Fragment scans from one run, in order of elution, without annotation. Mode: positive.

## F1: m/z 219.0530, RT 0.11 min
        mz  Intensity
=====================
    98.969        999
   158.987        171
   159.023        140
   116.979         68
   176.998         41
    56.964         34
   177.034         33
    54.985         32
    71.948         28

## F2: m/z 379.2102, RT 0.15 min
        mz  Intensity
=====================
   214.952        999
   256.967        317
   258.956        301
   232.964        256
   274.971        167
   149.022        151
   318.997        134
   196.943        126
   257.006        121
   172.944        117
   186.933         94
   184.990         77
   276.950         63
   275.004         58
   337.003         49
   275.982         45
   275.016         45
   230.903         43

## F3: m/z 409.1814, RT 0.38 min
        mz  Intensity
=====================
   409.182        999
   310.850        298
   114.894        162
   112.896        112
   212.869         88
   136.940         62
   308.850         34
   212.972         28
   234.918         26
   268.832         21
   236.918         19
   138.939         18
   210.869         17
   310.948         15
   276.904         13
   292.874          7
   260.760          7
   252.869          7

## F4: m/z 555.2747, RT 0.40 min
        mz  Intensity
=====================
   555.275        999
   292.874        151
   112.896         91
   456.878         85
   136.939         45
   276.898         44
   472.849         43
   316.922         27
   218.942         20
   308.850         18
   374.877         15
   553.510         12
   284.797         12
   234.918         11
   398.917         11
   390.933          7
   390.855          7
   300.952          6

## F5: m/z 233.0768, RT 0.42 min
        mz  Intensity
=====================
   150.977        999
   150.989        477
    69.046        322
   151.116        238
   151.139        159
   135.006         75
   112.893         69

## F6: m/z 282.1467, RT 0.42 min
        mz  Intensity
=====================
   282.144        999
   200.069        362
   212.129        207
   209.135        168
   208.132         75
   112.895         69
   265.181         63
   181.959         52
   138.937         46
   124.122         43
   207.987         37
    87.089         36
   122.924         29
   222.000         19
    69.072         11

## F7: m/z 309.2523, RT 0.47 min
        mz  Intensity
=====================
   292.201        999
   309.252        855
   236.164        220
   123.117        110
   209.128         83
   218.129         61
   125.071         27
   208.144         26
   170.117         22
    81.071         20
   191.116         20

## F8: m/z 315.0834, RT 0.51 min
        mz  Intensity
=====================
   315.082        999
   254.977        306
   232.986        201
   117.055         99
   212.852         67
   116.055         62

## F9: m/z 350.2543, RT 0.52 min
        mz  Intensity
=====================
   350.254        999
    59.063        385
   333.198        107
   333.174         95
   292.198         83
   279.232         69
   249.180         44
   195.035         39
   332.249         38
   308.193         36
   308.236         36
   315.220         25
   266.167         23
    79.053         12
   287.189         12
   269.191         11
   157.077          9

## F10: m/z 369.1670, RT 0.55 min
        mz  Intensity
=====================
   296.164        999
   105.071        965
   129.071         94
   123.114         92

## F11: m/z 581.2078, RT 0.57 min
        mz  Intensity
=====================
   195.036        999
   116.968        132
   134.980         31

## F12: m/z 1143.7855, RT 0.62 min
        mz  Intensity
=====================
   393.286        999
   768.537        760
   376.259        546
   751.510        279
  1143.786        179

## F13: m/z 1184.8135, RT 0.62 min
        mz  Intensity
=====================
   434.312        999
   809.562        353
  1184.817        155

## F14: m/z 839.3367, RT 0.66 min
        mz  Intensity
=====================
   453.167        999
   425.135        259
   839.334        122

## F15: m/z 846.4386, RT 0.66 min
        mz  Intensity
=====================
   415.210        999
   432.237        471
   846.441        214
   119.086        110
   281.138         55
   135.080         28

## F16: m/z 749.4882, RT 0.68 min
        mz  Intensity
=====================
   374.242        999
   749.492        408
   453.166        155
   376.256        143
   437.193         31
   433.240         31
   418.225         29
   393.292         28

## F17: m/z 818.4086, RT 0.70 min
        mz  Intensity
=====================
   415.209        999
   432.237        490
   387.183        285
   818.412        250
   404.203        145
   119.085        134
   442.265        124
   443.269         90
   414.216         71
   281.138         62
   397.198         46
   135.079         36
   800.529         30
   398.243         30
   267.121         28
   453.172         28
   756.096         22

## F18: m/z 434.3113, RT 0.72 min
        mz  Intensity
=====================
   434.312        999
   417.217        225
    59.063        173
   119.086         66
   374.243         63
   120.088         43
   136.083         28
   376.256         25
   135.080         22
   283.141         14
   121.092         11
   282.144          9
   137.087          8
   107.086          8
   129.056          7
   108.090          6
   416.212          6
   399.204          6

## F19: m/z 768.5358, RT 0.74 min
        mz  Intensity
=====================
   376.259        999
   393.285        522
   768.538        151
   751.508         80

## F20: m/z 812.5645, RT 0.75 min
        mz  Intensity
=====================
   420.283        999
   398.240        503
   437.311        466
   376.260        358
   812.559        278
   393.287        178
   336.229        157
   795.536        130
   421.319        130
   430.208         41
   436.319         30
   397.226         21
   392.257         20

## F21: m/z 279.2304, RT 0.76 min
        mz  Intensity
=====================
    98.976        999
   158.997        895
   201.047        375
   159.033        374
   149.023        345
   219.055        256
   177.006        196
   219.019        104
   177.043        101
   116.987         97
   219.090         74
   173.050         44
    67.056         42
   205.091         36
    81.072         34
   237.061         31
   109.098         29
    71.952         28

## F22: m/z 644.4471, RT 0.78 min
        mz  Intensity
=====================
   230.248        999
   644.454        460
   450.306        128

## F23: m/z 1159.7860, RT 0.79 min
        mz  Intensity
=====================
   393.285        999
   376.261        673
   768.539        489
   751.515        317
   784.542        266
   392.256        251
  1159.799        198
   768.560        175
   767.515         75
   768.485         47
  1008.645         35
   395.297         29
  1035.761         23
   370.290         21
   774.605         20

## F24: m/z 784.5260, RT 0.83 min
        mz  Intensity
=====================
   376.259        999
   393.283        614
   392.254        344
   784.529        170
   767.499         82
   409.278         42
   374.243         22
   370.294         21

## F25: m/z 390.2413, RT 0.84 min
        mz  Intensity
=====================
   390.238        999
   372.227        356
   306.182        111
   196.040         83
   195.037         74
   288.168         68
   372.056         48
   316.168         45
   329.963         43
   116.969         40
    57.073         28
   349.060         28
   357.205         17
   355.214         17
   205.096         15
   373.273         13
   232.116         13
   271.947         13

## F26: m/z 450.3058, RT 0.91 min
        mz  Intensity
=====================
   450.301        999
   433.177        191
   119.086         87
    59.063         79
   394.085         67
   394.102         50
   329.955         28
   392.248         26
   338.025         24
   337.022         24
   406.227         22
   393.087         22
   135.079         22
   309.247         15
   374.236         13
   161.094         11
   261.994         11
   377.184          8

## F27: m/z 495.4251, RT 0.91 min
        mz  Intensity
=====================
   495.431        999
   306.279        393
   437.381        391
   478.204        327
   195.033        209
    59.062        129
   210.853        109
   217.014         55

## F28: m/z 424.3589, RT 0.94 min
        mz  Intensity
=====================
   424.354        999
   351.105        236
   230.246        223
   407.275        198
   133.089        178
   407.247        127
   389.263        124
   239.150        117
   195.039        117
    59.062        111
   239.137         87
   407.330         85
   365.126         80
   364.133         80
   323.218         75
   407.145         56
    89.060         46
   256.259         45

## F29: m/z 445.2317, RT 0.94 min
        mz  Intensity
=====================
   445.230        999
    59.063        287
   428.288        164
   315.007         77
   103.083         15

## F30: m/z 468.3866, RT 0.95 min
        mz  Intensity
=====================
   184.073        999
   468.388        596
   409.239        509
   283.172        236
   451.360        177
   450.287        114
   285.251         80
   451.330         76
   407.984         72
   177.112         47
   133.088         41
   125.003         27
    86.096         22

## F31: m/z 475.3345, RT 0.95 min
        mz  Intensity
=====================
   475.337        999
   376.255        342
   402.241        298
   458.305        111
   376.285        100
    59.067         70
   307.109         68
   123.117         65
   251.047         61
   319.168         35

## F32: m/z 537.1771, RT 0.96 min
        mz  Intensity
=====================
   195.035        999
   479.322        142
   116.968        139
   435.275         77
   537.184         58
   279.130         31
   134.978         25
   435.249         22
   416.931         22

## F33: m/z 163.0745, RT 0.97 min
        mz  Intensity
=====================
   105.034        999
   163.077        709
    77.040        660
    51.026        105
   120.077         29
    53.043         27

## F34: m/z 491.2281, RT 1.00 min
        mz  Intensity
=====================
   491.226        999
    59.062        225
   482.324         68
    59.073         60
   195.037         54
   432.231         54
   371.198         45
   244.133         36
   431.203         32
   409.164         31
   179.115         31
   293.179         27
   442.324         16
   432.205         16

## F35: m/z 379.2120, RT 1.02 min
        mz  Intensity
=====================
   214.954        999
   258.964        525
   149.029        455
   258.939        200
   256.966        199
   172.945        184
   319.077        166
   275.013        155
   256.977        149
    59.062        119
   123.119        103
   274.965        103
   232.965         95
   186.932         85
   154.933         77
   260.954         50
   196.937         44

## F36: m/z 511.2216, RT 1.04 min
        mz  Intensity
=====================
   478.322        999
   511.220        807
   393.143        464
   449.280        275
   434.253        231
   390.981        221
   119.089        114
   405.220        105
   215.046         90
   434.274         82
   304.863         76
   448.279         74
   478.286         57
   478.363         57
   408.988         53
   433.168         45
   216.952         26
   275.072         22

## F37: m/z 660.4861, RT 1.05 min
        mz  Intensity
=====================
   660.489        999
   643.492        172
   600.242         67
   273.239         22
   133.085         20
   503.303         15

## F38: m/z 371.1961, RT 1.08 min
        mz  Intensity
=====================
    59.063        999
   371.201        390
   268.263        299
   195.035        129
   329.008         79
   116.968         46
   232.981         39
   336.297         29
   353.315         22
   335.294         22

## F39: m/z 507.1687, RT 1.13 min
        mz  Intensity
=====================
   195.035        999
   116.969        154
   447.150         81
   134.979         62
   383.172         52
   340.909         43
   338.969         43
   507.163         40
   447.213         31
   446.932         25
   429.157         24
   402.901         24
   358.933         22
   280.900         22
   348.927         22
   314.920         21

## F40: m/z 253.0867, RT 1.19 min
        mz  Intensity
=====================
   195.036        999
   116.968        682
    59.063        330
   253.088        138
   134.979         43
    88.937         37
   114.952         28

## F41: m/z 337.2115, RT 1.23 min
        mz  Intensity
=====================
    59.063        999
   337.209        575
   279.094        293
   216.949        208
   256.975        130
   276.943        103
   175.154         92
   234.954         71
   295.019         66
   201.050         66
   274.978         64
   319.297         55
   174.926         31
   115.055         25
    98.980         23
    97.101         23

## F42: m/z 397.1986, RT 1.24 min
        mz  Intensity
=====================
   256.964        999
   397.199        924
   216.950        540
   135.082        471
   380.309        330
   274.969        328
   119.085        323
   263.129        206
   276.956        188
   101.024        170
   379.296        165
   107.084        146
   234.955        130
   207.094        122
   161.093        107
   149.023        103
   207.106        102
   317.010        101

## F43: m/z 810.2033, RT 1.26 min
        mz  Intensity
=====================
   616.175        999
   810.200        797
   557.170         53
   616.226         28

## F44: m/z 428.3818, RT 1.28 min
        mz  Intensity
=====================
   428.385        999
    59.062        361
   375.302        142
   307.970         80
   411.363         56
   411.266         19
   147.118         11
    95.090          9

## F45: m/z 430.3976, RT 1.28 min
        mz  Intensity
=====================
    59.063        999
   430.392        888
    85.030        335
   413.312        265
   386.335        256
   413.325        177
   352.362        163
   395.302         86

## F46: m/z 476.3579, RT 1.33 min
        mz  Intensity
=====================
   376.259        999
   476.356        220
   418.305        108
   302.188         41
   459.316         38

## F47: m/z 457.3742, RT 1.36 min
        mz  Intensity
=====================
   314.985        999
    59.063        757
   256.963        735
   396.991        520
   337.198        383
   293.008        345
   276.958        260
   252.912        202
   440.259        172
   232.978        171
   336.964        164
   337.228        164
   334.912        164
   316.003        159
   198.980        158
   294.950        154
   180.976        150
   234.893        137

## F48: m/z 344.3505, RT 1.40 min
        mz  Intensity
=====================
   327.078        999
   344.351        600
   284.293        114
   215.028         61
   233.039         57
   327.213         40
   327.279         31
   251.041         31
   229.102         30
   152.060         29
   153.074         29
    98.985         24
   267.203         22

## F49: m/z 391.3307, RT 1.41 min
        mz  Intensity
=====================
   391.331        999
   318.243        391
   149.021        120
   167.036         31
   374.253         26
   221.006         25
   331.034         25
   121.105         22
   283.045         21
   197.039         19
   356.334         17
   338.308         17
   225.063         15
   123.116         15
   226.928         14
   279.165         13
   374.348         13
   195.035         13

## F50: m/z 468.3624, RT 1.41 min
        mz  Intensity
=====================
   468.363        999
   451.365        141
   283.179        136
   383.072         74
   339.289         70
   133.088         66
   451.355         40
    85.025         26
   177.111         25
   163.146         24

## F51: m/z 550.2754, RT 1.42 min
        mz  Intensity
=====================
   533.261        999
   507.253        377
   409.267        254
   119.084        207
   533.284        193
   119.049        183
   429.928        174
   387.293        165
   265.112         91
   164.018         71
   119.088         61

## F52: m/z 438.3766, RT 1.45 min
        mz  Intensity
=====================
   239.147        999
   438.383        658
   421.346        496
   133.084        230
   227.207        182
    89.058        164
   257.968        110
   379.231        107
   227.196        104
   177.114         82
   421.317         56
    59.063         32

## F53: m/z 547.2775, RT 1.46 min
        mz  Intensity
=====================
   547.277        999
    59.063        276
   530.370        123
   184.073        103
   529.374        103
   383.136        102
   530.393         69
   427.012         67
   530.185         63
   292.235         50
   291.231         46
   445.015         46
   403.234         43
   487.019         41
   247.204         41
   340.291         34
   530.207         34
   529.343         34

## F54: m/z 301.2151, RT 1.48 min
        mz  Intensity
=====================
   180.979        999
   301.219        810
   173.133        592
   240.992        432
   133.100        344
   241.049        260
   255.207        246
   198.984        236
   132.934        160
   188.996        153
   284.263        125
   184.159        101
   131.083         94
   157.106         93
   239.004         86
   255.221         74
    91.058         71
   147.113         45

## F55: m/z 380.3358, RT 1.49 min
        mz  Intensity
=====================
   363.308        999
   195.121        262
   380.335        207
   133.085         62
    57.072         62
   214.956         47
   256.957         30
    89.061         28
   363.193         26
   149.020         22

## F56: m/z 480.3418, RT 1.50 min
        mz  Intensity
=====================
   463.201        999
   281.058        418
   462.301        292
   195.036        253
   223.060        234
   345.135        210
   247.237        178
   371.110        174
   184.069        123
   445.117         96
   155.013         85
   337.265         83
   119.090         49
   419.266         46
   104.105         46
   267.005         37

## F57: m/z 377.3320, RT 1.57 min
        mz  Intensity
=====================
   256.964        999
   274.976        340
   317.183        127
   317.133         67
    59.064         59
   214.951         53
    98.977         50
   316.990         42
   317.200         39
   256.146         37
   317.018         33
   196.913         33
   195.038         26
   292.983         21
   123.117         21

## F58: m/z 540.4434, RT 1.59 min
        mz  Intensity
=====================
   540.442        999
   437.204        561
   327.198        390
   133.083        135
   523.430        105
   184.081         71
   480.302         57
   195.035         36
    89.057         25
   346.273         24
   184.070         18

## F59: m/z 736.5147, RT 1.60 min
        mz  Intensity
=====================
   736.520        999
   618.187        172
   719.496        106
   676.294        103
   305.246         75
   674.310         59
   518.316         57
   616.295         51
   261.219         50
   676.315         47
   571.161         38
   617.177         37
   676.334         30
    89.061         23
   616.169         23
   177.116         21
   104.111         19
   573.103         16

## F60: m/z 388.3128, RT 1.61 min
        mz  Intensity
=====================
    59.062        999
   129.055        418
   371.305        287
   147.066        180
   353.298        149
   371.238        134
   133.085        114
   111.044         94
   241.183         92
   177.114         79
   371.325         76
   259.187         64
   371.222         38

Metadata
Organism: Mus musculus
Material: Sciatic Nerve
Health: control
Method: positive ion mode
Genotype: db/m control
Study: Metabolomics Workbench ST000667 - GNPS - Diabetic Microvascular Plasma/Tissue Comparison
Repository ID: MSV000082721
